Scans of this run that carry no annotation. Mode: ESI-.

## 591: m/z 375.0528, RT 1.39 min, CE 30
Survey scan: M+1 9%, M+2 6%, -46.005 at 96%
m/z (Th)     intensity
=========================
78.027       30
100.956      32
117.013      29
159.094      32
211.936      53
211.951      36
211.959      32
227.215      37
231.013      39
302.830      58
329.047      100

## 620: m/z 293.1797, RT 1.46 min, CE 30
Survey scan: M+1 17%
m/z (Th)     intensity
=========================
96.959       14
212.800      42
212.812      41
213.058      14
237.830      12
254.828      13
293.179      100

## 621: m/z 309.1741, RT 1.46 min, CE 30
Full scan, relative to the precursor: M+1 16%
m/z (Th)     intensity
=========================
62.545       8
65.436       10
66.482       8
70.785       7
70.814       7
78.484       8
82.627       8
137.813      8
140.349      8
141.789      8
160.085      8
181.722      7
214.626      22
226.506      7
309.174      100

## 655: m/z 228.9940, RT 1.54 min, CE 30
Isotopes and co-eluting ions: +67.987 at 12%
m/z (Th)     intensity
=========================
57.015       4
68.995       9
72.012       3
110.982      4
112.985      100
132.990      5
139.159      4
144.012      4
182.988      52
192.797      4
195.789      4
201.978      4
213.046      4

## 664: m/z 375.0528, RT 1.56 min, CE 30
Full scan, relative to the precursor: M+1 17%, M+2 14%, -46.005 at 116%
m/z (Th)     intensity
=========================
68.021       36
99.091       40
108.013      35
126.057      38
183.129      42
231.012      50
309.040      45
329.047      100

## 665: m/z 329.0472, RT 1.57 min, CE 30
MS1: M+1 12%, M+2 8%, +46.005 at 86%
m/z (Th)     intensity
=========================
51.904       47
71.062       47
77.047       42
231.013      100
265.813      55
302.828      65

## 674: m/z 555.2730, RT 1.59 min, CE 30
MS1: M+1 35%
m/z (Th)     intensity
=========================
137.090      34
213.938      100
213.949      58
213.969      32
299.892      33
302.833      55
327.234      58
357.391      32
471.310      41
480.858      31
509.949      36
545.599      37

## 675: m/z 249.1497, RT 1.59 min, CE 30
m/z (Th)     intensity
=========================
54.976       8
70.951       8
81.114       8
112.985      96
154.973      56
201.851      9
233.016      9
234.839      10
238.896      8
249.149      100

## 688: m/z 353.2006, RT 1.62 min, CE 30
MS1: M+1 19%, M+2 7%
m/z (Th)     intensity
=========================
59.952       10
88.048       10
102.966      10
212.180      11
212.204      13
302.828      14
353.200      100

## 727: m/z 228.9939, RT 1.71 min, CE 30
m/z (Th)     intensity
=========================
52.050       4
68.995       8
76.991       3
93.042       4
112.985      100
132.991      6
182.988      59

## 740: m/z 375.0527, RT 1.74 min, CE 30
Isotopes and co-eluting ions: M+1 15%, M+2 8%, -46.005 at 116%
m/z (Th)     intensity
=========================
57.988       57
61.980       59
123.952      50
127.054      65
155.014      68
201.969      49
203.023      61
270.894      53
271.842      54
302.834      97
309.041      100
315.099      62
329.047      62

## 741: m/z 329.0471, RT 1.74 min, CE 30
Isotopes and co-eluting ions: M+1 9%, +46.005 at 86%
m/z (Th)     intensity
=========================
86.062       32
105.017      36
142.937      31
146.922      68
155.014      58
231.012      100
302.833      46
309.040      51
311.920      38

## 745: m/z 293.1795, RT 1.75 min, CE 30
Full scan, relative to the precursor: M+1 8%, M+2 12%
m/z (Th)     intensity
=========================
57.983       8
149.884      9
181.040      9
192.006      9
213.059      32
236.106      10
240.760      10
293.179      100

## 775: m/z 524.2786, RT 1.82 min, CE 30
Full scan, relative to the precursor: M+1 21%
m/z (Th)     intensity
=========================
55.058       28
68.027       29
175.181      39
204.073      31
210.851      100
302.836      47
404.395      34
428.249      40
441.112      34

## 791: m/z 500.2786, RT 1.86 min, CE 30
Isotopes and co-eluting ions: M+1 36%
m/z (Th)     intensity
=========================
88.031       43
153.169      52
165.086      46
210.949      68
210.974      93
276.275      44
280.927      49
303.233      100
338.732      63
344.742      48
412.495      52

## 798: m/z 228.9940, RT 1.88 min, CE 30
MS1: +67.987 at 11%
m/z (Th)     intensity
=========================
65.034       3
68.995       10
112.984      100
114.925      3
132.991      6
143.891      4
147.862      4
150.834      3
182.988      52

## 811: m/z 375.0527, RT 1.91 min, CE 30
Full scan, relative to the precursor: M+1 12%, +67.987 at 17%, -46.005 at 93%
m/z (Th)     intensity
=========================
54.928       70
54.976       70
81.101       63
83.036       61
90.021       67
184.016      70
211.953      72
231.011      82
302.824      92
309.041      100

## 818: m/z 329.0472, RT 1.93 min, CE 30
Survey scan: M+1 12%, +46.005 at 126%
m/z (Th)     intensity
=========================
76.043       42
96.992       53
109.968      35
146.923      42
155.014      68
165.204      35
175.020      70
188.023      36
211.006      36
231.011      100
249.840      35
271.231      45
302.829      69
309.041      66

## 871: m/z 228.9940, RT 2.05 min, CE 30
m/z (Th)     intensity
=========================
66.019       4
68.995       11
112.984      100
162.932      3
182.988      42

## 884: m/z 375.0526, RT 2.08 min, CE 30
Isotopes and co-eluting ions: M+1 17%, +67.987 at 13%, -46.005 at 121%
m/z (Th)     intensity
=========================
135.082      51
164.157      42
175.021      70
189.833      42
211.963      78
302.830      100
309.042      89
329.046      93

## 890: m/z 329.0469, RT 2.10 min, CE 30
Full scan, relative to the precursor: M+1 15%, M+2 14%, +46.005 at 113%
m/z (Th)     intensity
=========================
53.008       51
71.055       44
76.933       48
96.991       75
100.112      48
116.869      49
155.014      66
186.212      53
188.786      44
192.859      44
223.204      54
231.012      100
329.047      55

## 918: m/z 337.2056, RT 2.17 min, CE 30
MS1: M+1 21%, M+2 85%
m/z (Th)     intensity
=========================
51.876       10
54.802       10
55.703       10
69.606       10
90.180       10
101.527      10
102.930      10
110.465      11
131.241      9
133.271      11
145.581      9
146.938      18
212.402      14
214.642      30
233.548      12
277.364      11
337.206      100

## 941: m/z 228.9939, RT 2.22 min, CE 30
m/z (Th)     intensity
=========================
68.995       9
84.071       4
112.984      100
132.991      5
182.988      51

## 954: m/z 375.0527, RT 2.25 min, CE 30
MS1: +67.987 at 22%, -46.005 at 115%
m/z (Th)     intensity
=========================
73.082       35
89.914       41
155.013      47
185.974      38
211.955      70
302.837      50
309.041      59
329.046      100
344.893      35

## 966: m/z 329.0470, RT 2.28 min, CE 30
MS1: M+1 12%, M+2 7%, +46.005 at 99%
m/z (Th)     intensity
=========================
53.943       58
100.998      53
145.112      51
146.923      76
149.880      50
155.014      67
175.020      100
263.005      52
287.190      69

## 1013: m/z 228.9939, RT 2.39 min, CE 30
m/z (Th)     intensity
=========================
68.995       6
112.984      100
132.991      6
140.987      4
163.070      4
182.988      42
204.787      4

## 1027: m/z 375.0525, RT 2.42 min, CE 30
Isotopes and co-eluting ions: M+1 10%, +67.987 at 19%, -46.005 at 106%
m/z (Th)     intensity
=========================
133.078      25
183.896      24
200.180      23
204.132      26
302.833      100
309.041      42
329.046      71
355.696      25

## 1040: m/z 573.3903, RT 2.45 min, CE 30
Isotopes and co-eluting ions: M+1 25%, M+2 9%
m/z (Th)     intensity
=========================
69.932       34
201.120      24
235.123      25
288.292      100
367.925      31

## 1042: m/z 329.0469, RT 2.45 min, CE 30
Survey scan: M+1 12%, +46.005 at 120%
m/z (Th)     intensity
=========================
50.009       11
74.107       14
78.013       15
93.122       14
96.992       20
105.933      12
123.058      12
146.923      16
175.020      22
176.802      15
187.982      13
196.240      14
211.153      100
211.164      28
221.119      13
230.056      13
231.013      24
253.953      13
302.825      26
302.841      15
309.041      24
317.324      12

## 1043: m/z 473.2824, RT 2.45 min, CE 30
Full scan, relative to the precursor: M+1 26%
m/z (Th)     intensity
=========================
90.976       13
121.984      13
179.018      13
187.080      12
341.795      13
473.282      100

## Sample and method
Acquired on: Thermo Q Exactive HF-X Orbitrap
Preparation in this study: Cells treated 24 h, MTBE/methanol lipid extraction with SPLASH LIPIDOMIX internal standard; reversed phase C30 LC, Q Exactive HF-X, polarity switching, MS 200-1400 m/z.
Method: data-dependent MS2, negative mode
Run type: pooled QC
Sample: chromatography: Reversed phase; Thermo Accucore C30 (150 x 2.1mm,2.6um); material: Hep3B Cells
Title: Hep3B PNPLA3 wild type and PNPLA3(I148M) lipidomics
